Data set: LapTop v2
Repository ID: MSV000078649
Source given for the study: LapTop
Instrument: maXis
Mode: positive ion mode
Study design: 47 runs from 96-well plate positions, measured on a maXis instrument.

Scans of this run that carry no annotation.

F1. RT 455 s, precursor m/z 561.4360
big peaks: 249.1349. mid-size peaks: 137.0384, 151.0930, 159.1342, 167.1473, 233.1307, 251.1410, 305.1613, 306.1722, 313.2942, 318.2094, 319.2448, 322.1913, 323.2952, 391.2329, 524.9064, 525.4050, 559.4451.

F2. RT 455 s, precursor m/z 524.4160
big peaks: 521.4199. mid-size peaks: 95.0903, 121.0674, 123.0889, 135.1223, 135.1616, 204.1629, 211.1173, 239.1425, 293.8078, 387.2976, 484.4110, 485.4026, 507.5721, 521.3683, 522.3309, 522.3956, 522.4359.

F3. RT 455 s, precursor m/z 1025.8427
big peaks: 189.1484, 505.3880, 549.4567, 562.4178, 1023.8095. mid-size peaks: 153.1090, 231.1046, 287.1412, 379.2505, 393.2556, 505.2630, 549.4289, 549.4423, 561.4258, 672.4538, 717.5588, 791.6048, 972.6299.

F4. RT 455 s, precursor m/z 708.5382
big peaks: 705.4404, 705.5101. mid-size peaks: 706.4360, 706.5152. small peaks: 111.0919, 149.0692, 161.1550, 193.1404, 211.1080, 265.1469, 267.1746, 305.1585, 365.1702, 385.2444, 505.3898, 562.4660, 664.3138, 704.5596.

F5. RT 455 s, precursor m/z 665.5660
big peaks: 663.4964. mid-size peaks: 175.1623, 176.9778, 201.1733, 233.0677, 235.1184, 267.1475, 335.2119, 351.2320, 353.2598, 374.2058, 431.8695, 475.3944, 509.3892, 661.5438, 662.4120, 662.5181, 663.5339.

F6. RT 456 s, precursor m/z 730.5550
big peaks: 728.5536, 729.0543. mid-size peaks: 227.1464, 483.4135, 665.5491, 727.5242. small peaks: 115.0834, 171.1222, 228.1463, 353.8409, 453.2849, 473.2751, 521.4205, 539.4379, 663.5220, 671.5089, 691.5273, 727.6213.

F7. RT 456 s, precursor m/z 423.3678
big peaks: 105.0700, 108.0856, 118.8647, 133.0645, 160.0813, 161.1322, 189.1116, 239.2125, 263.2481, 268.0774, 268.1718, 282.2803, 298.9228, 316.6679, 330.3406, 361.3030, 421.2535, 421.2888.

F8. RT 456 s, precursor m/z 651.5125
big peaks: 395.2091, 585.4213, 649.4324. mid-size peaks: 160.0335, 197.0857, 313.2850, 335.1722, 396.2130, 441.3496, 477.3569, 491.3350, 503.2583, 505.3439, 596.2814, 634.4223, 647.8102, 648.4609, 649.1370.

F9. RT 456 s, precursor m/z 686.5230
big peaks: 683.4767, 684.4517, 684.4886, 684.9511. mid-size peaks: 125.0793, 209.0770, 227.1263, 311.0420, 503.3340, 533.3778, 551.2490, 604.4382, 632.6454, 651.9468, 682.5355, 682.8190, 683.5786, 684.9875.

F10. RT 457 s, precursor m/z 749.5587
big peaks: 267.1204, 493.2374, 629.4578. mid-size peaks: 125.0949, 171.1033, 251.1147, 268.1205, 269.0967, 305.1676, 491.2164, 493.3516, 505.3560, 561.3702, 630.4617, 679.4249, 745.5110, 747.4628, 747.5134.

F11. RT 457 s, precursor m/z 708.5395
big peaks: 705.3839, 705.4481, 706.3817, 706.4608. mid-size peaks: 365.1434. small peaks: 173.1489, 177.0908, 249.1492, 251.1212, 318.1772, 454.2629, 493.3507, 533.3767, 560.0280, 619.4556, 678.8911, 693.5389, 705.8326.

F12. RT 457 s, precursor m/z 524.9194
big peaks: 387.2464, 523.3588. mid-size peaks: 129.0625, 135.0977, 161.1397, 195.0644, 201.1659, 233.2102, 329.2443, 371.3046, 399.7157, 437.5318, 485.3520, 485.9714, 486.3571, 487.3610, 515.3930, 522.3833.

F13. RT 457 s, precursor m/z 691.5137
big peaks: 209.0763, 505.3440, 689.4587. mid-size peaks: 171.0989, 211.0952, 227.1265, 435.1979, 437.2101, 483.3653, 506.3499, 533.3782, 687.4562, 688.4648. small peaks: 97.1002, 249.1111, 449.3233, 483.4104, 503.3335.

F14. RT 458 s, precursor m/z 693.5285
big peaks: 211.0936, 437.2123, 505.3468, 691.4435. mid-size peaks: 125.0948, 171.1054, 209.0792, 227.1343, 401.2320, 483.3620, 506.3493. small peaks: 109.1000, 123.0830, 249.1050, 438.2169, 484.3724, 503.3307, 690.4633.

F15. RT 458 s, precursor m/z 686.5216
big peaks: 389.2363, 683.4838, 684.4600. mid-size peaks: 209.0759, 214.1072, 227.1216, 341.2978, 361.1819, 386.2366, 401.2317, 433.1977, 435.1947, 481.3618, 501.3283, 533.3672, 585.4008, 640.9500, 684.9455.

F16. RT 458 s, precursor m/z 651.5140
big peaks: 649.4279. mid-size peaks: 223.0942, 260.1277, 289.1411, 313.2734, 338.2298, 395.2047, 445.2731, 463.3423, 465.3289, 477.3527, 479.2940, 585.4149, 605.9147, 648.1356, 648.4303. small peaks: 233.0705, 321.1172.

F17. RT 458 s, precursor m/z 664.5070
big peaks: 661.4553, 662.4408. mid-size peaks: 151.8837, 162.0952, 211.0921, 235.1314, 319.3629, 351.2094, 356.1919, 395.1941, 465.3547, 476.1016, 550.3691, 579.4261, 596.5239, 607.4222, 660.4536, 662.5602.

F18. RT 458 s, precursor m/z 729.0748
big peaks: 387.2430, 470.2415, 483.3694, 698.4595, 725.5146, 725.5657, 726.6035, 727.5059. mid-size peaks: 133.1035, 151.1494, 197.1249, 227.1263, 366.2866, 429.2417, 451.2424, 471.2519, 611.3848, 664.9270.

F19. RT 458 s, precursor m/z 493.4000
big peaks: 89.9722, 105.0679, 151.1089, 295.1938, 322.2299, 337.1701, 351.3260, 389.4104, 392.2408, 405.3011, 455.1715, 490.3620, 491.3319, 491.3683. mid-size peaks: 109.0594, 252.1747, 438.8887, 473.3763.

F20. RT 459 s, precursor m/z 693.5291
big peaks: 211.0936, 437.2142, 505.3474. mid-size peaks: 125.0947, 227.1286, 438.2178, 483.3670, 484.3711, 506.3528, 691.4596. small peaks: 97.1014, 107.0840, 109.1011, 171.1002, 228.1340, 249.1136, 401.2340, 507.3554.

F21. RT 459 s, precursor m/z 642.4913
big peaks: 317.1709, 318.1828, 639.4297. mid-size peaks: 163.0004, 219.1472, 301.1364, 306.1654, 308.2532, 320.1541, 348.2298, 421.3760, 441.6720, 477.3148, 584.3787, 638.4476, 639.7377, 640.4156, 640.4528.

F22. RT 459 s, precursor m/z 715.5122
big peaks: 233.0767, 527.3253. mid-size peaks: 203.0657, 245.1261, 273.1083, 289.1002, 305.3066, 401.2339, 402.2299, 417.2155, 449.3107, 459.1956, 459.5265, 460.2026, 528.3466, 531.3658, 713.4433, 713.4858.

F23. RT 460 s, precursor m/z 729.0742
big peaks: 727.5016. mid-size peaks: 150.8758, 163.0588, 165.0582, 225.1249, 227.1260, 376.2255, 391.2178, 401.2361, 432.3093, 469.2595, 642.4232, 643.1019, 707.4834, 725.5085, 725.5809, 726.4930, 726.6924.

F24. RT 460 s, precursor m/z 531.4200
big peaks: 84.0011, 123.1122, 163.1071, 177.0961, 193.1114, 226.9516, 233.1118, 249.0802, 255.2345, 277.1401, 320.2165, 331.3353, 358.4060, 415.2253, 486.3267, 487.0812, 529.3693. mid-size peaks: 349.2829.

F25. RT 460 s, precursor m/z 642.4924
big peaks: 317.1718. mid-size peaks: 153.0946, 227.1259, 239.2366, 243.1161, 315.1586, 320.1457, 345.2127, 347.2052, 383.2421, 477.3208, 486.3667, 576.3939, 584.3826, 586.4081, 639.4381, 639.4608, 640.4477.

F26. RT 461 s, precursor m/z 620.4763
big peaks: 617.4365. mid-size peaks: 105.0008, 125.1017, 179.1070, 207.1040, 222.0892, 347.2213, 361.1913, 363.1807, 405.3001, 415.2857, 433.3787, 463.3508, 532.3655, 603.4219, 616.4594, 617.0138, 618.4308.

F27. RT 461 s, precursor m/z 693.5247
big peaks: 691.4653. mid-size peaks: 119.0839, 209.0746, 211.0936, 399.2274, 435.2330, 437.2078, 437.2339, 438.2061, 505.3547, 689.4653, 690.4670, 690.5484. small peaks: 227.1305, 438.2648, 507.3541, 524.3755, 575.3751.

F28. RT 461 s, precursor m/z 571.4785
big peaks: 175.1119, 287.1484, 317.1674. mid-size peaks: 95.0868, 147.0824, 173.1332, 185.0349, 215.0689, 217.0770, 261.1394, 264.2851, 289.0977, 318.1670, 345.2027, 363.2754, 550.4470, 568.3851, 569.3867.

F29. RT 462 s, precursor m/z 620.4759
big peaks: 617.4415, 618.4489. mid-size peaks: 123.0420, 197.0725, 249.1060, 317.1770, 335.1895, 346.2356, 347.1502, 347.2127, 361.2033, 363.1840, 398.3833, 415.2742, 450.3440, 463.3936, 618.4125. small peaks: 362.2042.

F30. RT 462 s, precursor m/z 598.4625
big peaks: 125.0958, 157.0893, 170.0833, 287.1227, 329.2353, 378.7377, 388.2431, 401.2249, 409.3445, 419.2761, 427.3482, 533.3713, 538.0154, 593.9012, 595.4203, 596.4088, 596.4513, 596.8630.

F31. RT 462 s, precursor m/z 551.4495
big peaks: 549.3768. mid-size peaks: 211.0945, 341.3039. small peaks: 135.1282, 139.1755, 140.0802, 169.0475, 197.1395, 209.0790, 223.0626, 249.1437, 268.2670, 297.2276, 417.7994, 481.3546, 483.4948, 491.3356, 494.0988.

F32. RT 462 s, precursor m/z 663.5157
big peaks: 209.0807, 211.0936, 503.3335, 661.4572. mid-size peaks: 133.1009, 153.0456, 219.1360, 351.2241, 361.2362, 407.2035, 408.2167, 449.3203, 477.3474, 504.3443, 598.9080, 659.4407, 660.4855, 661.3660.

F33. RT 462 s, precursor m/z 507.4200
big peaks: 505.3492. mid-size peaks: 123.0795, 135.0773, 157.0195, 161.0922, 181.9697, 198.0788, 227.1260, 236.9886, 239.2316, 247.1327, 250.1436, 251.1267, 259.2217, 270.2770, 321.1717, 435.2359, 486.8456.

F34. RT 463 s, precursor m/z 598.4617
big peaks: 177.1151, 275.1574, 533.3872, 595.4201, 596.3837. mid-size peaks: 129.9863, 205.0063, 261.1431, 321.6709, 333.1667, 411.3577, 423.2597, 431.3368, 533.3716, 561.3909, 563.6410, 570.8912, 596.4358.

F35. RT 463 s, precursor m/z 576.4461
big peaks: 573.3768, 574.3698, 574.4143. mid-size peaks: 165.9028, 183.1116, 211.0550, 215.0722, 233.0752, 233.1074, 299.1582, 317.1796, 321.1742, 367.3404, 417.2875, 477.3566, 507.3622, 524.6543, 573.5146.

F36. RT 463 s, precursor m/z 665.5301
big peaks: 211.0960, 409.2189, 663.4801. mid-size peaks: 97.1010, 209.0816, 227.1302, 319.1869, 352.2157, 407.2045, 410.2274, 455.3695, 477.3596, 478.3598, 505.3546, 506.3531, 662.4619. small peaks: 125.0967, 410.2588.

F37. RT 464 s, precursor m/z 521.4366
big peaks: 209.1140, 313.2792, 519.3815. mid-size peaks: 109.1075, 131.0859, 133.1062, 175.0753, 202.1266, 210.1175, 211.0839, 223.1399, 283.6928, 317.3345, 408.4148, 447.3289, 455.3683, 518.3648, 519.4379.

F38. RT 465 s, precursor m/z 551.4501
big peaks: 549.3793. mid-size peaks: 145.1068, 155.0675, 210.0851, 211.1443, 212.0935, 247.1292, 294.1566, 341.3058, 391.8715, 415.2745, 419.3123, 494.7570, 503.3721, 516.5547, 516.9977, 535.7018, 548.4119.

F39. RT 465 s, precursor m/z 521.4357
big peaks: 519.3679. mid-size peaks: 97.0651, 109.1095, 184.9267, 209.1180, 210.1161, 211.1215, 250.1142, 265.1427, 266.1336, 287.0853, 313.2769, 386.3642, 408.7357, 431.2247, 463.2389, 475.3696, 518.4547.

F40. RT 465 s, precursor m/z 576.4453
big peaks: 573.3773, 574.3795. mid-size peaks: 111.1147, 115.0435, 119.0891, 149.1371, 259.8012, 261.1427, 317.1761, 318.1734, 319.1888, 321.1690, 345.2198, 365.1313, 495.1419, 515.1050, 534.4047, 573.3213.

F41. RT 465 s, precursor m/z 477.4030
big peaks: 135.0461, 153.0560, 221.1154, 365.1985, 417.2933. mid-size peaks: 93.0712, 109.0658, 171.0596, 172.0649, 193.0950, 219.1122, 219.2623, 236.1245, 243.1193, 252.1183, 446.6766, 461.2210, 469.0172.

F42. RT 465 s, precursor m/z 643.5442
big peaks: 317.1725. mid-size peaks: 167.1060, 171.1029, 227.1303, 313.2714, 318.1753, 319.1893, 369.2244, 387.2384, 455.3689, 483.3661, 640.3976, 640.8959, 641.4484. small peaks: 125.0975, 153.0910, 347.2253, 641.5381.

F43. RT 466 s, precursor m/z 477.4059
big peaks: 105.8521, 125.0643, 151.9941, 153.0575, 161.0918, 203.0430, 216.2513, 231.1408, 235.1304, 252.1432, 283.2099, 297.2131, 365.1938, 393.9837, 411.7640, 440.3107, 474.4199, 475.3498.

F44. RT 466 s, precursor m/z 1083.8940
big peaks: 226.9542, 233.0706, 269.2018, 317.1742, 333.1664, 551.4053, 589.4002, 1081.7347. mid-size peaks: 109.1010, 231.0955, 255.1582, 301.2204, 340.1051, 471.3065, 669.3964, 683.4688, 815.5549, 898.5697.

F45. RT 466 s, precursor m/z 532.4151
big peaks: 177.0934, 221.1062, 251.1273, 261.7629, 265.0483, 279.1818, 351.1138, 394.3114, 463.3418, 474.3073, 491.3475, 492.3576, 515.3630, 516.3661, 530.2885, 530.3206, 530.3906, 530.4579.

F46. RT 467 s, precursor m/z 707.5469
big peaks: 211.0926, 225.1106, 365.1332, 451.2262, 505.3516, 506.3527, 519.3698, 705.4511, 705.4937. mid-size peaks: 185.1182, 226.9426, 227.1450, 452.2434, 461.3357, 483.2881, 521.3618, 705.6857, 705.8316.

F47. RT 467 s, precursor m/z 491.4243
big peaks: 235.1307. mid-size peaks: 489.3546. small peaks: 59.0779, 96.9260, 108.9266, 127.1225, 133.0990, 147.1160, 148.9767, 176.1210, 184.8859, 223.1214, 236.1341, 243.2058, 259.1346, 392.3199, 489.3992, 491.4281.

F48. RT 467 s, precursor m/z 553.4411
big peaks: 551.3897. mid-size peaks: 391.2806, 427.4333, 483.3410, 485.3401, 489.3857, 550.3759, 551.0363. small peaks: 111.0035, 300.6753, 467.3775, 470.5382, 478.3346, 493.3771, 493.7703, 541.1040, 550.3254, 550.6325.

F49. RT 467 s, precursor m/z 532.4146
big peaks: 200.1040, 239.1264, 245.0668, 275.1185, 279.1617, 305.1725, 329.2464, 375.2116, 388.2812, 416.2875, 435.7533, 463.3235, 495.2960, 512.6699, 529.3537, 529.4066, 530.3557, 530.3879.

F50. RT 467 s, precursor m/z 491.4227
big peaks: 235.1308. mid-size peaks: 93.0749, 233.1162, 236.1342. small peaks: 87.1131, 119.0837, 121.1016, 149.1101, 150.8318, 151.1065, 161.0943, 177.1278, 211.0948, 217.0737, 233.1464, 253.1324, 379.2572, 489.3348.

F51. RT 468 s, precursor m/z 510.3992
big peaks: 467.3486, 508.3588. mid-size peaks: 179.9442, 207.0940, 225.1201, 256.1183, 286.0614, 339.6577, 378.2066, 391.1272, 404.4927, 436.9788, 441.3272, 443.3147, 468.3518, 507.3639, 507.4055, 508.5853.

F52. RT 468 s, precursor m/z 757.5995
big peaks: 365.1353. mid-size peaks: 366.1416, 503.3124, 754.4615, 754.5470, 755.5152. small peaks: 172.1090, 184.0744, 279.1551, 306.1479, 346.2087, 363.1726, 419.2394, 426.3322, 657.3960, 688.4580, 753.5790, 755.8364.

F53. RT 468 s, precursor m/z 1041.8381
big peaks: 185.1942, 226.9475, 317.1787, 430.9095, 489.3412, 498.9064, 501.2726, 505.2632, 533.3891, 573.4073, 574.4273, 575.4144, 621.4431, 1038.6619, 1038.7330, 1039.6604, 1039.7159, 1041.8231.

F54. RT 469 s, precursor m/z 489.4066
big peaks: 233.1144. small peaks: 119.0844, 153.0893, 171.0201, 202.7623, 234.1185, 235.1311, 263.0962, 487.3646.

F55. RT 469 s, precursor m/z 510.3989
big peaks: 467.3477. mid-size peaks: 468.3495. small peaks: 81.0135, 107.1078, 109.0988, 119.0814, 145.1026, 223.1241, 303.2216, 317.1313, 343.3284, 415.8287, 450.3307, 469.3571, 507.3597, 507.4373, 508.1005, 508.3515.

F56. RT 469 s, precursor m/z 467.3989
big peaks: 110.0584, 119.0793, 123.0481, 172.1114, 179.0036, 198.9521, 215.1733, 226.9573, 237.1224, 283.1827, 303.2186, 375.1304, 383.4411, 405.9293, 417.3061, 424.3591, 425.3387, 443.1557.

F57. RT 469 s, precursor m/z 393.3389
big peaks: 149.0231. mid-size peaks: 150.0250. small peaks: 93.8842, 104.9190, 121.0261, 126.9655, 151.0292, 158.0972, 169.0492, 191.1953, 227.0172, 227.1760, 261.1163, 273.1440, 281.1785, 335.2301, 361.2005, 391.2251.

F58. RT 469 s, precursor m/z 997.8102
big peaks: 533.3807, 535.3883. mid-size peaks: 233.1142, 255.0645, 332.6501, 417.2614, 429.3013, 447.1209, 489.3536, 490.3644, 503.8110, 529.3524, 531.3665, 534.3868, 701.4315, 715.4590, 994.6436, 995.6652.

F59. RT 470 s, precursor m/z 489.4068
big peaks: 233.1162. small peaks: 115.0327, 186.1155, 191.9690, 234.1190, 235.1284, 470.3055, 487.3257, 487.3534.

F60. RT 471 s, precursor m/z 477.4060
big peaks: 97.0611, 105.0598, 119.0729, 125.0571, 126.0598, 133.9331, 150.8197, 165.1068, 172.8089, 194.1049, 212.0899, 229.1558, 235.1243, 293.1476, 314.3192, 328.1505, 382.9512, 387.2554.
